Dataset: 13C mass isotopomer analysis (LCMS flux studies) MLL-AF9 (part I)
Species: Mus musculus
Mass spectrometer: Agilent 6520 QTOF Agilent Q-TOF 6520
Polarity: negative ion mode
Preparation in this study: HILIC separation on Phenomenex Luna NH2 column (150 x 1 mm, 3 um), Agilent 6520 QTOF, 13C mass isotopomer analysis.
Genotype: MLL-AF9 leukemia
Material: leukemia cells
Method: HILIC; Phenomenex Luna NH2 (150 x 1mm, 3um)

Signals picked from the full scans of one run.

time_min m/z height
26.62 947.432 1.7e3
26.62 712.330 1.5e3
26.62 676.334 1.5e3
26.62 514.285 1.3e3
26.65 697.343 2.7e3
26.65 531.283 2.0e3
26.65 199.803 1.6e3
26.65 635.343 1.6e3
26.65 857.416 1.5e3
26.65 415.175 1.4e3
26.67 501.264 3.5e3
26.67 1002.322 3.4e3
26.67 931.426 2.2e3
26.67 646.309 1.9e3
26.67 471.255 1.6e3
26.67 401.197 1.3e3
26.67 417.181 1.2e3
26.68 500.655 3.4e3
26.68 663.343 3.3e3
26.68 689.349 3.0e3
26.68 315.252 2.8e3
26.68 753.372 2.7e3
26.68 351.229 2.6e3
26.68 517.269 2.5e3
26.68 755.370 2.4e3
26.68 675.340 1.7e3
26.68 446.234 1.3e3
26.70 236.176 5.3e3
26.70 199.168 1.3e3
26.72 273.153 4.5e3
26.72 665.329 2.2e3
26.73 503.272 4.1e3
26.73 929.431 2.4e3
26.73 677.336 2.1e3
26.73 460.231 1.9e3
26.73 274.144 1.9e3
26.73 380.975 1.9e3
26.73 635.354 1.9e3
26.73 516.277 1.7e3
26.73 1052.346 1.6e3
26.73 791.352 1.5e3
26.73 444.971 1.3e3
26.75 873.407 2.0e3
26.75 707.357 1.8e3
26.75 525.659 1.2e3
26.77 501.663 5.0e3
26.77 470.253 4.8e3
26.77 1004.340 3.9e3
26.77 529.286 3.2e3
26.77 727.355 1.7e3
26.77 681.339 1.7e3
26.77 415.177 1.7e3
26.77 477.258 1.5e3
26.77 754.377 1.4e3
26.78 505.269 2.0e3
26.78 789.355 1.4e3
26.80 455.131 3.8e3
26.80 195.809 2.3e3
26.80 527.278 2.2e3
26.80 502.256 1.9e3
26.80 273.148 1.8e3
26.80 514.290 1.7e3
26.80 494.969 1.4e3
26.80 530.299 1.3e3
26.82 487.280 5.4e3
26.82 513.293 3.5e3
26.82 363.052 2.5e3
26.82 679.329 2.1e3
26.82 429.008 1.8e3
26.82 837.417 1.5e3
26.83 227.200 3.6e3
26.83 679.219 2.3e3
26.83 562.119 2.2e3
26.83 509.146 1.5e3
26.83 544.964 1.5e3
26.83 423.091 1.5e3
26.85 265.148 3.3e3
26.85 393.030 3.0e3
26.85 446.227 1.7e3
26.85 847.392 1.3e3
26.85 403.185 1.3e3
26.87 446.020 2.1e3
26.87 303.146 2.0e3
26.87 515.678 1.9e3
26.87 473.252 1.3e3
26.88 297.152 4.8e3
26.88 353.013 3.3e3
26.88 517.268 2.7e3
26.88 267.170 2.5e3
26.88 488.268 2.3e3
26.88 355.012 1.7e3
26.88 253.216 1.6e3
26.88 240.060 1.4e3
26.88 236.177 1.3e3
26.88 666.324 1.3e3
26.90 515.279 4.1e3
26.90 241.217 3.6e3
26.90 489.274 3.4e3
26.90 403.045 2.2e3
26.90 594.966 1.7e3
26.90 355.008 1.7e3
26.90 500.267 1.4e3
26.90 354.013 1.4e3
26.92 223.027 4.7e3
26.92 239.058 4.4e3
26.92 458.219 2.2e3
26.92 279.231 1.7e3
26.92 174.955 1.5e3
26.92 530.293 1.4e3
26.93 486.248 2.6e3
26.93 460.229 2.1e3
26.93 401.193 1.6e3
26.93 474.231 1.6e3
26.93 666.317 1.4e3
26.93 261.056 1.3e3
26.95 472.248 2.8e3
26.97 359.121 3.2e3
26.97 306.075 3.0e3
26.97 388.131 2.2e3
26.97 644.961 1.8e3
26.97 516.274 1.6e3
26.97 431.178 1.5e3
26.97 374.141 1.3e3
26.98 276.930 2.4e3
26.98 210.932 1.7e3
26.98 317.094 1.7e3
26.98 330.079 1.4e3
26.98 518.266 1.2e3
27.00 293.177 3.6e3
27.00 331.105 2.4e3
27.00 753.378 1.6e3
27.00 372.132 1.5e3
27.00 504.263 1.3e3
27.02 249.159 4.1e3
27.02 458.225 1.9e3
27.02 497.287 1.6e3
27.02 427.053 1.4e3
27.02 653.109 1.3e3
27.03 499.278 2.4e3
27.03 274.051 1.9e3
27.03 422.106 1.6e3
27.03 620.296 1.4e3
27.03 651.143 1.4e3
27.03 694.956 1.3e3
27.05 463.037 3.1e3
27.05 288.095 3.1e3
27.05 134.894 1.9e3
27.05 449.034 1.9e3
27.05 358.155 1.8e3
27.05 289.075 1.7e3
27.05 543.286 1.6e3
27.05 527.275 1.6e3
27.05 337.201 1.5e3
27.05 426.056 1.3e3
27.05 191.056 1.3e3
27.07 331.101 2.0e3
27.07 791.355 1.4e3
27.07 480.173 1.3e3
27.08 650.140 3.5e3
27.08 269.247 3.0e3
27.08 307.195 2.0e3
27.08 477.061 1.8e3
27.08 599.317 1.4e3
27.08 272.147 1.3e3
27.10 468.145 1.9e3
27.10 397.011 1.5e3
27.10 321.207 1.3e3
27.13 587.107 2.4e3
27.13 652.141 1.4e3
27.15 289.059 2.5e3
27.15 488.272 2.1e3
27.17 966.523 2.4e3
27.18 513.069 3.1e3
27.18 505.030 1.3e3
27.20 347.089 5.7e3
27.20 483.134 3.8e3
27.20 597.096 2.8e3
27.20 391.283 2.1e3
27.20 455.059 1.5e3
27.20 456.235 1.3e3
27.23 387.064 5.5e3
27.23 349.086 2.5e3
27.23 649.208 2.1e3
27.23 371.088 1.7e3
27.23 479.067 1.7e3
27.23 588.106 1.2e3
27.25 559.177 1.3e3
27.27 537.041 2.0e3
27.28 525.132 4.1e3
27.30 482.251 3.4e3
27.30 409.152 2.0e3
27.30 484.138 1.7e3
27.32 943.529 4.1e3
27.32 569.096 2.5e3
27.32 343.085 2.4e3
27.32 942.518 2.0e3
27.32 979.016 1.9e3
27.32 623.087 1.5e3
27.33 493.103 1.6e3
27.33 1161.080 1.3e3
